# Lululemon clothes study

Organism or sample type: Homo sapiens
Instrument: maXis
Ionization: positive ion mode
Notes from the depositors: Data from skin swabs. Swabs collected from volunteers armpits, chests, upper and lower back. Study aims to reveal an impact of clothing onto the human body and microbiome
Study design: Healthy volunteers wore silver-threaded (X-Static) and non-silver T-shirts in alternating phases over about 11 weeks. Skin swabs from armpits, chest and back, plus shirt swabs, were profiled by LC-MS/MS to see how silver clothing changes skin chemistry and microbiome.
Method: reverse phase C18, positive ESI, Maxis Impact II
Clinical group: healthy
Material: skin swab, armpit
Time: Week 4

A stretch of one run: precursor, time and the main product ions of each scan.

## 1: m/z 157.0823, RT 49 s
[
112.094: 100
116.044: 53
134.944: 72
141.945: 59
]

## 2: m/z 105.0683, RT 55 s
[
86.983: 12
103.055: 22
105.069: 100
]

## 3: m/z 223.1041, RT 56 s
[
95.050: 21
119.058: 4
120.082: 100
154.021: 21
160.078: 23
171.972: 27
176.107: 22
177.986: 19
178.124: 16
181.079: 17
182.992: 18
203.021: 18
205.032: 16
205.095: 21
206.083: 12
206.114: 10
207.139: 13
]

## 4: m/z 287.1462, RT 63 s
[
110.063: 21
113.060: 100
114.066: 27
118.980: 23
130.052: 31
156.077: 41
171.122: 19
175.110: 26
188.075: 19
203.015: 19
212.113: 19
213.158: 51
218.951: 22
223.075: 34
230.083: 29
233.062: 49
241.022: 19
263.082: 25
]

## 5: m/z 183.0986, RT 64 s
[
82.978: 13
90.950: 19
97.082: 17
97.970: 24
99.046: 22
125.058: 15
141.956: 17
159.969: 18
162.006: 17
162.037: 16
165.087: 18
166.121: 16
167.063: 17
167.108: 14
177.920: 13
177.977: 26
179.042: 18
183.099: 100
]

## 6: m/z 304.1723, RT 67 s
[
75.065: 21
84.038: 18
101.056: 20
105.030: 22
106.034: 20
113.061: 100
113.096: 17
114.063: 35
130.064: 18
141.090: 20
159.088: 22
162.100: 17
182.096: 20
223.108: 18
240.147: 19
284.987: 18
286.161: 26
304.173: 21
]

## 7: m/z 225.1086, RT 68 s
[
93.068: 27
125.082: 23
135.115: 17
144.014: 18
149.128: 17
159.970: 19
162.021: 17
167.092: 27
168.095: 21
178.102: 25
181.081: 25
183.099: 19
191.141: 25
203.117: 36
206.079: 21
208.129: 15
209.150: 21
225.109: 100
]

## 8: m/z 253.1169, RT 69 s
[
120.081: 22
136.105: 17
161.103: 28
162.090: 20
166.086: 40
173.012: 20
174.989: 20
177.071: 21
177.978: 22
199.076: 16
207.113: 16
217.075: 20
234.841: 17
234.953: 17
235.009: 21
235.049: 23
235.113: 39
253.120: 100
]

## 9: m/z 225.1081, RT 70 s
[
109.066: 23
109.102: 27
123.081: 23
140.114: 31
144.019: 19
162.019: 16
167.087: 23
177.975: 21
179.968: 15
206.073: 27
206.985: 20
207.061: 20
207.134: 24
208.046: 17
208.066: 16
208.103: 16
209.064: 21
225.110: 100
]

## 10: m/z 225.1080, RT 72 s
[
84.963: 17
99.042: 26
116.022: 17
120.084: 16
131.979: 17
135.143: 13
159.970: 16
163.024: 23
165.055: 13
166.087: 21
167.087: 14
180.974: 14
184.098: 13
207.022: 17
207.098: 14
209.119: 14
209.159: 14
225.112: 100
]

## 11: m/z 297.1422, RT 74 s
[
110.071: 13
118.043: 15
139.048: 31
145.082: 13
161.072: 13
168.075: 11
173.071: 11
200.027: 13
213.187: 22
217.022: 12
246.035: 12
255.046: 12
257.006: 14
259.066: 17
262.120: 12
277.135: 12
281.091: 13
297.144: 100
]

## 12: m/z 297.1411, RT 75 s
[
83.052: 9
113.054: 13
113.094: 10
117.093: 12
139.051: 39
178.111: 10
186.111: 11
187.036: 12
193.092: 12
197.031: 13
215.012: 13
222.104: 11
230.078: 14
243.020: 14
244.989: 13
249.077: 11
290.018: 10
297.144: 100
]

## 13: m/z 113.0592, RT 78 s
[
113.022: 56
113.061: 100
113.092: 27
]

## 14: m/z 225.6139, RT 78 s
[
76.037: 73
85.031: 54
107.085: 62
109.102: 51
116.018: 65
117.020: 92
125.057: 54
131.970: 62
143.981: 65
162.024: 78
167.064: 92
177.010: 76
179.061: 76
206.072: 86
207.025: 65
207.131: 59
209.073: 70
224.114: 100
]

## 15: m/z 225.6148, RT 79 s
[
99.044: 36
105.038: 46
116.014: 41
143.103: 38
162.019: 45
162.100: 62
165.050: 41
165.083: 43
177.058: 46
189.071: 50
197.073: 62
206.976: 34
207.099: 46
207.139: 41
213.111: 100
214.119: 61
219.066: 32
224.049: 36
]

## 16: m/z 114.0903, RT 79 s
[
84.967: 9
114.091: 100
]

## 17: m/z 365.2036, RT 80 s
[
101.066: 8
123.052: 12
144.084: 9
146.039: 9
159.092: 10
170.067: 12
183.100: 24
184.106: 12
188.069: 61
189.076: 18
205.098: 100
206.095: 22
239.010: 11
241.099: 10
251.096: 9
255.116: 9
354.123: 10
361.170: 9
]

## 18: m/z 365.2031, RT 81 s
[
113.047: 17
136.085: 22
144.079: 15
146.059: 22
156.075: 18
170.063: 15
183.103: 29
184.114: 14
187.996: 15
188.070: 81
189.071: 27
205.096: 100
206.096: 30
209.079: 15
252.075: 20
284.950: 18
347.128: 17
349.179: 17
]

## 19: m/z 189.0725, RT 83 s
[
98.921: 11
102.969: 11
110.896: 11
115.049: 13
118.065: 13
132.078: 11
135.048: 15
142.058: 12
144.081: 29
146.060: 100
147.062: 22
148.057: 11
154.979: 13
160.121: 13
170.059: 38
171.062: 19
171.991: 11
189.072: 26
]

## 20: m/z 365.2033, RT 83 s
[
125.095: 18
137.067: 23
144.077: 16
154.997: 17
167.069: 17
183.101: 17
187.085: 19
188.069: 100
188.116: 17
189.069: 25
195.090: 17
205.096: 72
206.075: 16
206.098: 34
207.063: 19
263.089: 19
312.088: 17
347.139: 16
]

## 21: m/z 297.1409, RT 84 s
[
116.108: 14
139.052: 10
156.994: 12
183.100: 100
184.100: 19
185.104: 12
196.112: 10
201.108: 9
211.021: 9
219.099: 11
234.064: 12
248.242: 11
268.025: 10
277.124: 12
278.147: 10
285.065: 12
287.062: 15
297.144: 99
]

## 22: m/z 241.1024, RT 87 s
[
166.118: 30
183.099: 18
187.030: 25
205.195: 21
207.047: 17
215.020: 9
217.069: 22
223.053: 31
223.108: 15
225.102: 22
228.049: 25
239.124: 8
241.102: 100
]

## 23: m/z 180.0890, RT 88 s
[
107.079: 38
112.992: 36
145.113: 14
151.070: 37
162.989: 32
163.078: 48
169.029: 36
172.090: 57
180.087: 100
]

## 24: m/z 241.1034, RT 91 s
[
113.962: 24
137.945: 37
164.082: 21
169.096: 21
177.106: 23
178.130: 18
180.019: 25
183.114: 24
197.042: 15
205.038: 26
215.021: 20
215.059: 15
235.120: 18
235.761: 10
241.106: 100
]

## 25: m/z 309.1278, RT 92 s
[
104.047: 9
127.148: 7
159.090: 12
162.024: 8
166.088: 10
169.125: 8
190.091: 9
193.148: 6
197.081: 8
199.057: 6
205.101: 7
224.002: 7
247.223: 9
268.097: 7
283.028: 10
291.054: 7
304.115: 7
309.131: 100
]

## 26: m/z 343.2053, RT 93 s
[
121.041: 22
163.073: 23
167.075: 19
181.091: 24
183.100: 100
183.129: 22
184.104: 30
201.133: 23
206.052: 21
213.162: 19
229.112: 19
229.151: 19
231.167: 18
233.075: 19
249.087: 21
273.039: 32
302.024: 25
325.172: 18
]

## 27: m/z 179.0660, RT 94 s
[
97.005: 72
124.055: 54
157.966: 63
161.052: 89
161.981: 43
162.951: 100
]

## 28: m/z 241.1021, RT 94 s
[
91.056: 18
95.087: 16
97.062: 23
110.065: 16
112.086: 18
121.066: 16
139.056: 13
180.134: 10
181.079: 10
183.095: 31
183.113: 15
194.093: 14
205.041: 10
209.038: 13
223.055: 19
225.136: 20
231.055: 18
241.104: 100
]

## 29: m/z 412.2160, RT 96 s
[
110.067: 43
111.074: 27
121.100: 26
156.074: 100
157.084: 29
181.089: 34
197.134: 32
223.091: 33
228.976: 31
243.088: 28
266.198: 35
276.078: 27
283.064: 27
320.663: 28
340.077: 28
381.919: 38
395.195: 36
412.219: 50
]

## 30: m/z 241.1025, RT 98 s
[
87.944: 9
104.071: 17
110.977: 19
143.036: 24
161.047: 15
164.079: 16
181.046: 16
181.082: 22
182.090: 22
183.097: 23
196.109: 19
201.113: 11
206.163: 13
207.139: 11
221.078: 21
222.118: 15
223.141: 10
241.105: 100
]
